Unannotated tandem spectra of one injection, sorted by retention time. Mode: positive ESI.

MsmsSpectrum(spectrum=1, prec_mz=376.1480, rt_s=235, mz_values=[81.0652, 130.0601, 131.0644, 149.0031, 165.1077, 180.0612, 184.9731, 217.0523, 225.0914, 287.8549, 296.0366, 349.1268, 362.6505, 376.1477], intensity_values=[66, 156, 117, 101, 74, 96, 63, 128, 82, 71, 66, 63, 74, 1000])

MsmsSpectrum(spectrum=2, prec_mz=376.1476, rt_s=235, mz_values=[130.0621, 156.0398, 238.9124, 264.1049, 287.0851, 287.1100, 292.1012, 300.0529, 309.0499, 319.1271, 337.9513, 347.1059, 347.1391, 376.1487], intensity_values=[104, 72, 98, 68, 64, 68, 64, 62, 93, 64, 68, 87, 57, 1000])

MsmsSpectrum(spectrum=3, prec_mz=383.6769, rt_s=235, mz_values=[115.0716, 119.0881, 137.0001, 197.0067, 260.1176, 288.1484, 294.1132, 335.1586, 341.1760, 354.6685, 369.7686, 370.6823, 374.6716, 383.6790], intensity_values=[79, 85, 88, 100, 85, 109, 82, 97, 88, 100, 109, 94, 212, 1000])

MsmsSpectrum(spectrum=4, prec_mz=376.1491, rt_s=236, mz_values=[130.0627, 167.0154, 190.9220, 214.0462, 251.0565, 291.1913, 296.1450, 305.0925, 352.0240, 355.7253, 357.0567, 364.7983, 365.1479, 376.1483], intensity_values=[181, 62, 65, 57, 60, 62, 54, 78, 80, 70, 57, 57, 62, 1000])

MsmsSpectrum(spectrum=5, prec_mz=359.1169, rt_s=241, mz_values=[147.0412, 162.9919, 226.0577, 232.0269, 254.0560, 270.0701, 284.9656, 298.0843, 326.0783, 344.0891, 345.0955, 351.0525, 357.3784, 359.1151], intensity_values=[100, 53, 58, 71, 53, 53, 53, 176, 120, 192, 82, 67, 76, 1000])

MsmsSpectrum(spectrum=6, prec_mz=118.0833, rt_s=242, mz_values=[117.9071, 118.0847], intensity_values=[51, 1000])

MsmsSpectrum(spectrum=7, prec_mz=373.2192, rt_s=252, mz_values=[202.9587, 245.9723, 250.9792, 251.0790, 259.0935, 297.2079, 306.8503, 322.2530, 336.0911, 356.4012, 373.2160], intensity_values=[95, 121, 91, 64, 49, 83, 72, 148, 45, 68, 1000])

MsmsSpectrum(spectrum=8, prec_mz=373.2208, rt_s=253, mz_values=[155.0003, 180.0735, 216.9624, 232.0978, 237.0265, 237.0894, 243.1143, 244.1002, 261.9267, 281.9685, 311.1044, 325.1202, 325.6613, 373.2210], intensity_values=[82, 76, 82, 79, 104, 155, 101, 95, 91, 101, 79, 271, 95, 1000])

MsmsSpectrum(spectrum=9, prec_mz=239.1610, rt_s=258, mz_values=[158.9635, 176.9767, 220.0050, 224.0165, 237.0024, 239.1641], intensity_values=[78, 83, 106, 96, 96, 1000])

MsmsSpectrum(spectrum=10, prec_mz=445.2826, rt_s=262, mz_values=[137.1280, 143.0871, 313.1920, 321.9183, 342.0083, 343.1479, 349.2460, 351.1292, 367.2680, 389.4142, 445.2805], intensity_values=[45, 51, 59, 61, 79, 32, 32, 36, 45, 36, 1000])

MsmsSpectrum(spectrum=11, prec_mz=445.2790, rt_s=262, mz_values=[117.0872, 129.0809, 174.1209, 182.9758, 191.1204, 243.8939, 265.1529, 330.1279, 346.1705, 371.0995, 383.0744, 383.6714, 443.1412, 445.2803], intensity_values=[25, 29, 40, 25, 37, 33, 31, 25, 29, 35, 29, 27, 61, 1000])

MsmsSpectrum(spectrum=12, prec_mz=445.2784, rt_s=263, mz_values=[117.0488, 133.0813, 179.9830, 201.0809, 256.9402, 276.9635, 286.0442, 287.9721, 295.8219, 386.4050, 425.2986, 432.8775, 442.1318, 445.2776], intensity_values=[25, 41, 25, 36, 25, 25, 40, 29, 39, 36, 55, 27, 28, 1000])

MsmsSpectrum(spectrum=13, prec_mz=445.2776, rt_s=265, mz_values=[149.0074, 175.1355, 190.9040, 284.8993, 302.9677, 316.0590, 326.9816, 332.8934, 341.0194, 355.8465, 374.9066, 391.1808, 414.9291, 445.2746], intensity_values=[122, 78, 91, 61, 64, 105, 66, 55, 64, 64, 83, 86, 108, 1000])

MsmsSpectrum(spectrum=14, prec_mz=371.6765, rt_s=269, mz_values=[153.0166, 181.0479, 230.1282, 258.0770, 285.1403, 295.1225, 312.1133, 327.0535, 340.6548, 343.0850, 349.6731, 351.9299, 362.6754, 371.6810], intensity_values=[83, 103, 78, 73, 91, 78, 81, 118, 91, 280, 123, 91, 136, 1000])

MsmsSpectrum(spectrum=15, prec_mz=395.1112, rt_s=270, mz_values=[117.0863, 174.9682, 186.9923, 189.1601, 197.9904, 262.9099, 263.0093, 271.1342, 282.8229, 330.9524, 337.1163, 373.8663, 390.7708, 395.1140], intensity_values=[114, 136, 77, 109, 132, 91, 105, 114, 105, 136, 118, 95, 77, 1000])

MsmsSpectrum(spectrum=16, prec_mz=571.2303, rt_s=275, mz_values=[117.0644, 159.1148, 160.1183, 177.1246, 218.9481, 237.9606, 323.1775, 409.0348, 414.2398, 429.9634, 467.4582, 484.0948, 526.5084, 571.2306], intensity_values=[65, 161, 69, 106, 29, 28, 177, 23, 26, 26, 27, 23, 135, 1000])

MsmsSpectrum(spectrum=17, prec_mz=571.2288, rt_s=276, mz_values=[117.0638, 131.0829, 147.0574, 159.1175, 168.0821, 323.1859, 324.1738, 462.1490, 516.2646, 526.5068, 527.0057, 550.4949, 569.2999, 571.2308], intensity_values=[85, 72, 132, 328, 59, 194, 72, 74, 55, 219, 164, 65, 310, 1000])

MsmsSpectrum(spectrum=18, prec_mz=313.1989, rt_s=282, mz_values=[130.9981, 131.0462, 152.0117, 182.1177, 183.0394, 198.9938, 225.0072, 228.9805, 261.0238, 264.9212, 266.0806, 271.0293, 283.9935, 313.1975], intensity_values=[53, 65, 139, 97, 74, 94, 56, 59, 65, 77, 71, 71, 142, 1000])

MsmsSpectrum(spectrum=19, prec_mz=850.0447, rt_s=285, mz_values=[189.0274, 228.9206, 245.9320, 246.9155, 328.9669, 349.0145, 358.9279, 440.9952, 452.9911, 577.2145, 617.0677, 739.7208, 807.9954, 848.2964], intensity_values=[125, 134, 130, 113, 138, 134, 113, 113, 117, 113, 113, 109, 1000, 113])

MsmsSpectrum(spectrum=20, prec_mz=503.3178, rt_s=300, mz_values=[273.0149, 288.0839, 290.0193, 290.9036, 354.4195, 366.4170, 406.9130, 415.9441, 422.9559, 442.9881, 451.2870, 466.5677, 479.0046, 503.3206], intensity_values=[45, 47, 61, 55, 47, 43, 53, 62, 68, 47, 55, 53, 53, 1000])

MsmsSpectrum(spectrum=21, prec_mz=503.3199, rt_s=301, mz_values=[163.0040, 165.0087, 197.0227, 226.9020, 338.0129, 347.8533, 348.1276, 394.8819, 425.3984, 439.8528, 440.5086, 490.2931, 490.5125, 503.3206], intensity_values=[53, 70, 75, 51, 94, 48, 65, 51, 75, 48, 58, 58, 72, 1000])

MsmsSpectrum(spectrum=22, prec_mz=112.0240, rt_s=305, mz_values=[79.0100, 84.0117, 88.9990, 93.0179, 98.0028, 112.0256], intensity_values=[139, 371, 127, 105, 143, 1000])

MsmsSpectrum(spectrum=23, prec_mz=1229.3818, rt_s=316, mz_values=[395.0718, 396.0815, 410.0981, 425.1223, 426.1241, 427.1276, 827.2542, 828.2546, 829.2483], intensity_values=[173, 49, 55, 1000, 250, 35, 198, 119, 44])

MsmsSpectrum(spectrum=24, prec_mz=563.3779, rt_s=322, mz_values=[235.1797, 266.9497, 388.8872, 398.8448, 407.1847, 408.9513, 466.8203, 487.5393, 491.9258, 499.0204, 534.7553, 543.0849, 547.3130, 563.3810], intensity_values=[33, 33, 40, 46, 33, 47, 38, 35, 35, 37, 40, 37, 34, 1000])

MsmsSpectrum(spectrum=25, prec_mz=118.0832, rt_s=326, mz_values=[117.0916, 118.0835, 118.2093], intensity_values=[65, 1000, 51])

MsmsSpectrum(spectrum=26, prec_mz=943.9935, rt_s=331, mz_values=[166.0263, 244.8711, 295.0927, 318.9166, 379.9380, 451.0564, 670.7708, 699.7576, 742.6778, 812.3021, 824.8851, 928.7967, 940.9702, 943.9799], intensity_values=[104, 113, 113, 145, 113, 136, 109, 113, 145, 118, 136, 167, 109, 1000])

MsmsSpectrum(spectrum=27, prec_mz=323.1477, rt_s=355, mz_values=[172.9474, 184.9350, 233.9690, 240.9142, 247.0848, 248.9781, 250.9365, 323.1490], intensity_values=[90, 47, 90, 94, 61, 54, 69, 1000])

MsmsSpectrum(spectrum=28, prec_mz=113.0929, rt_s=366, mz_values=[93.0162, 95.0812, 96.9164, 98.0014, 99.0136, 100.9406, 113.0921], intensity_values=[203, 530, 59, 131, 267, 127, 1000])

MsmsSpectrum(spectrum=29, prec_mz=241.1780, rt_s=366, mz_values=[81.0255, 111.0934, 113.9719, 139.0728, 142.0550, 149.0100, 153.0864, 168.1122, 183.1312, 184.0340, 184.1533, 199.9924, 211.1376, 227.2063], intensity_values=[1000, 108, 66, 185, 202, 113, 563, 75, 257, 61, 83, 72, 185, 61])

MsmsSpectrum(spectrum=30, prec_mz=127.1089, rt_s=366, mz_values=[84.9503, 95.0802, 96.0850, 97.0947, 127.1092], intensity_values=[146, 588, 75, 68, 1000])

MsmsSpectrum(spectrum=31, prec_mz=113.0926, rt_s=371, mz_values=[75.0021, 90.0108, 90.9425, 90.9589, 93.0172, 95.0829, 99.0182, 113.0919], intensity_values=[54, 98, 157, 72, 89, 146, 129, 1000])

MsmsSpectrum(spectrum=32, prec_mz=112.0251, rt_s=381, mz_values=[93.0165, 93.0499, 98.0184, 99.0146, 110.0097, 112.0253], intensity_values=[306, 104, 137, 169, 119, 1000])

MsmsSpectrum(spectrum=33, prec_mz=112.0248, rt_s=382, mz_values=[84.0118, 88.9485, 90.0118, 93.0167, 98.0003, 98.9983, 99.0179, 106.0239, 112.0236], intensity_values=[132, 121, 93, 518, 93, 140, 132, 86, 1000])

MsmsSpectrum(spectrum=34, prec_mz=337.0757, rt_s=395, mz_values=[93.0628, 197.0308, 215.1389, 238.8810, 240.9358, 256.0224, 263.0062, 267.0231, 289.8947, 299.0668, 299.9965, 302.0653, 325.0009, 337.0753], intensity_values=[55, 40, 36, 55, 42, 59, 40, 48, 46, 55, 65, 55, 57, 1000])

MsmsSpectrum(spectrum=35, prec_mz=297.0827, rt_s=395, mz_values=[116.9814, 187.0634, 190.9631, 210.9936, 212.9444, 225.0445, 226.0394, 249.0002, 250.9393, 267.0005, 268.0041, 281.0513, 283.0238, 284.0345], intensity_values=[221, 198, 221, 235, 265, 382, 353, 419, 206, 993, 257, 257, 1000, 485])

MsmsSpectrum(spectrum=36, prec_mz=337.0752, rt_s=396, mz_values=[169.0163, 220.9339, 229.0820, 236.9789, 243.0097, 251.8864, 262.9927, 281.0583, 283.0365, 337.0762], intensity_values=[63, 39, 40, 32, 29, 18, 57, 49, 29, 1000])

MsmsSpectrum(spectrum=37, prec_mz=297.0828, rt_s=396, mz_values=[90.9722, 153.0899, 208.0389, 209.0093, 213.0094, 225.0423, 249.9914, 267.0031, 271.8803, 275.2698, 281.0451, 281.2825, 282.9885, 283.0302], intensity_values=[143, 127, 143, 153, 143, 122, 164, 1000, 127, 138, 238, 132, 122, 804])

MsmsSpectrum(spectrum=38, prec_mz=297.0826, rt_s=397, mz_values=[168.8771, 183.0997, 210.0129, 227.9895, 228.9461, 235.0394, 256.9833, 267.0014, 269.0116, 280.3419, 281.0567, 284.0388, 285.0366, 285.9969], intensity_values=[500, 889, 528, 528, 917, 833, 583, 556, 694, 1000, 861, 750, 611, 972])

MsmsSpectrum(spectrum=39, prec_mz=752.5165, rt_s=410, mz_values=[87.0381, 89.0548, 90.0586, 133.0858, 233.1968, 277.2169, 283.0078, 519.8665, 556.3796, 611.7596, 629.1101, 735.4922, 736.5070, 752.5098], intensity_values=[75, 75, 83, 244, 78, 198, 78, 101, 80, 78, 80, 115, 92, 1000])

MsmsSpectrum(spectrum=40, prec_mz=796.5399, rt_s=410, mz_values=[87.0376, 133.0833, 165.0871, 177.1171, 196.1248, 221.1376, 265.1678, 371.2223, 383.0005, 683.0656, 779.5141, 780.5117, 786.9475, 796.5430], intensity_values=[140, 348, 186, 122, 113, 113, 118, 127, 113, 122, 122, 258, 136, 1000])

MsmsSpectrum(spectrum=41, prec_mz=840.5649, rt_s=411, mz_values=[89.0545, 133.0828, 165.1014, 175.0956, 177.1079, 277.2152, 310.1938, 335.0969, 585.3899, 610.5493, 711.4384, 798.8331, 824.5950, 840.5687], intensity_values=[319, 116, 99, 88, 121, 113, 73, 88, 178, 73, 153, 76, 76, 1000])

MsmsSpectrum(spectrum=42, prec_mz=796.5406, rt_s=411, mz_values=[133.0824, 134.0851, 188.1138, 202.1327, 245.9920, 259.2063, 268.9015, 485.2737, 527.8180, 597.3348, 695.1259, 779.5070, 780.5319, 796.5378], intensity_values=[538, 454, 252, 235, 218, 244, 218, 252, 227, 261, 261, 538, 277, 1000])

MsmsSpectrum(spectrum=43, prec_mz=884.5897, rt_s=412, mz_values=[89.0552, 133.0801, 175.0935, 177.1098, 229.1420, 258.9304, 304.1711, 307.1784, 315.1363, 316.9914, 465.2526, 500.3011, 641.3503, 867.5745], intensity_values=[1000, 780, 485, 647, 412, 530, 515, 485, 485, 500, 530, 470, 897, 868])

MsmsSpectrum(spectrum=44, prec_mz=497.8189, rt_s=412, mz_values=[89.0557, 133.0815, 177.1121, 199.1211, 210.1124, 221.1411, 232.1306, 254.1384, 276.1582, 283.1709, 349.1848, 476.3033, 481.2567, 497.8223], intensity_values=[254, 367, 1000, 209, 162, 212, 146, 193, 146, 238, 144, 146, 177, 224])

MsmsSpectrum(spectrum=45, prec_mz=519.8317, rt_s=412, mz_values=[89.0563, 133.0818, 177.1147, 243.1462, 254.1422, 298.1678, 305.1533, 348.2171, 349.1832, 393.2013, 500.8388, 508.8431, 511.3164, 511.8168], intensity_values=[1000, 519, 385, 326, 247, 561, 331, 268, 230, 297, 310, 268, 376, 339])

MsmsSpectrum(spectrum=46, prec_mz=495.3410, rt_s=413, mz_values=[89.0544, 166.0879, 188.1021, 210.1128, 259.2114, 261.1100, 265.1610, 283.1770, 348.2304, 371.2260, 481.2586, 489.3235, 493.3197, 493.3686], intensity_values=[221, 183, 221, 155, 138, 183, 155, 124, 183, 238, 145, 169, 1000, 131])

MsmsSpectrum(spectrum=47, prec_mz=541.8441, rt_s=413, mz_values=[89.0551, 133.0825, 146.0900, 147.0795, 166.0880, 175.0967, 276.1607, 348.2174, 481.2550, 498.4971, 507.4988, 525.2968, 533.3343, 539.2997], intensity_values=[1000, 653, 361, 354, 569, 382, 410, 750, 458, 382, 500, 424, 424, 507])

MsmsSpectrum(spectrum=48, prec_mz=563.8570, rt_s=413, mz_values=[89.0537, 133.0838, 177.1122, 199.1213, 221.1370, 232.1293, 243.1488, 254.1466, 265.1590, 276.1593, 298.1706, 525.2931, 555.8382, 563.8497], intensity_values=[635, 1000, 442, 461, 396, 431, 335, 358, 388, 350, 373, 315, 516, 654])

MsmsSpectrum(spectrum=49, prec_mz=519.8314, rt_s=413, mz_values=[89.0550, 168.1048, 177.1117, 188.1046, 221.1409, 254.1464, 348.2238, 349.1807, 393.2038, 409.1884, 507.5007, 511.3307, 511.8293, 519.8295], intensity_values=[395, 432, 463, 340, 475, 414, 438, 327, 296, 302, 519, 352, 432, 1000])

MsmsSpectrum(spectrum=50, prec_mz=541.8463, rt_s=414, mz_values=[89.0549, 133.0836, 177.1107, 188.0903, 199.1262, 210.1119, 221.1383, 232.1323, 276.1518, 295.6887, 481.2604, 498.4908, 507.4995, 533.8347], intensity_values=[517, 1000, 555, 202, 338, 430, 312, 437, 331, 232, 319, 266, 452, 319])

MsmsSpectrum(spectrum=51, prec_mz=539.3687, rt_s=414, mz_values=[89.0535, 95.0370, 133.0837, 155.0968, 177.1107, 199.1229, 232.1354, 241.1580, 254.1499, 348.2298, 498.4857, 531.3542, 533.3379, 537.3356], intensity_values=[332, 143, 403, 147, 134, 156, 206, 164, 177, 134, 302, 156, 361, 1000])

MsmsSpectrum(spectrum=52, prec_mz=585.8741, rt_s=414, mz_values=[87.0408, 89.0541, 177.1080, 199.1239, 221.1359, 252.1593, 265.1393, 265.1648, 276.1550, 348.2230, 408.2076, 569.3192, 582.3817, 585.8737], intensity_values=[793, 982, 441, 514, 459, 450, 351, 577, 1000, 414, 378, 378, 387, 459])

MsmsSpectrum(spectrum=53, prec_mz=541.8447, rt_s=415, mz_values=[89.0534, 133.0848, 177.1141, 188.1048, 315.2270, 498.4933, 507.5068, 507.9981, 525.2962, 531.3607, 533.3364, 538.3377, 539.3456, 541.8386], intensity_values=[788, 990, 495, 465, 444, 596, 1000, 434, 556, 465, 515, 444, 565, 626])

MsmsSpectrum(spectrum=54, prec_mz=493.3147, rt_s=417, mz_values=[124.9868, 172.9922, 209.1115, 276.1612, 277.0016, 283.9763, 303.1220, 327.2591, 431.7679, 451.0089, 479.0028, 483.7957, 490.0045, 493.3113], intensity_values=[84, 88, 121, 109, 121, 125, 96, 138, 96, 125, 146, 172, 105, 1000])

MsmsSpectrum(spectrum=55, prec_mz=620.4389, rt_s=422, mz_values=[121.0619, 130.9897, 133.0822, 359.9391, 464.9297, 540.0247, 564.0436, 573.7272, 576.8281, 582.4829, 585.2478, 603.3981, 605.4269, 620.4445], intensity_values=[261, 119, 332, 137, 150, 128, 252, 119, 124, 106, 146, 119, 111, 1000])

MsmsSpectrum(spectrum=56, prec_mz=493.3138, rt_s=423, mz_values=[194.9926, 260.9361, 271.0552, 292.9951, 362.2108, 366.9676, 373.0345, 381.1965, 423.8770, 426.1492, 488.5118, 491.1257, 491.2051, 493.3163], intensity_values=[114, 68, 110, 78, 78, 84, 71, 65, 84, 71, 110, 84, 71, 1000])

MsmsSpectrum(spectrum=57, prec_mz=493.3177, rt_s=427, mz_values=[128.0370, 169.0174, 233.1868, 246.8259, 256.9703, 262.0953, 387.9168, 389.0165, 399.9842, 401.9142, 419.9691, 436.1629, 456.2651, 493.3165], intensity_values=[72, 91, 59, 78, 62, 69, 53, 41, 62, 56, 56, 97, 69, 1000])

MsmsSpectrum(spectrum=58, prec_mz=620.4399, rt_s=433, mz_values=[89.0612, 133.0823, 147.0784, 149.1382, 209.0817, 257.1935, 265.1575, 277.2152, 456.6842, 461.1772, 586.3903, 603.4243, 604.3928, 620.4426], intensity_values=[139, 242, 106, 117, 110, 143, 125, 157, 161, 110, 128, 205, 168, 1000])

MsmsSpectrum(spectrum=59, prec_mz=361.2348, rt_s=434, mz_values=[161.9684, 162.0487, 182.9232, 205.0456, 209.0367, 232.9212, 263.1718, 279.9488, 302.9817, 313.8780, 320.8731, 320.9778, 327.2374, 361.2395], intensity_values=[86, 118, 122, 131, 82, 122, 131, 118, 131, 86, 86, 208, 90, 1000])

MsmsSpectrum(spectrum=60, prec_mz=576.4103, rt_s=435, mz_values=[87.0412, 89.0554, 121.0617, 133.0837, 221.1298, 233.1858, 268.9231, 453.3292, 507.1104, 513.0465, 527.4962, 559.3964, 560.3903, 576.4147], intensity_values=[94, 194, 189, 102, 121, 194, 127, 140, 92, 97, 121, 326, 251, 1000])

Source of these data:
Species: Citrus sinensis
Instrument: maXis 4G
This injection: material: leaf; extract: ethanol (100%)
Title: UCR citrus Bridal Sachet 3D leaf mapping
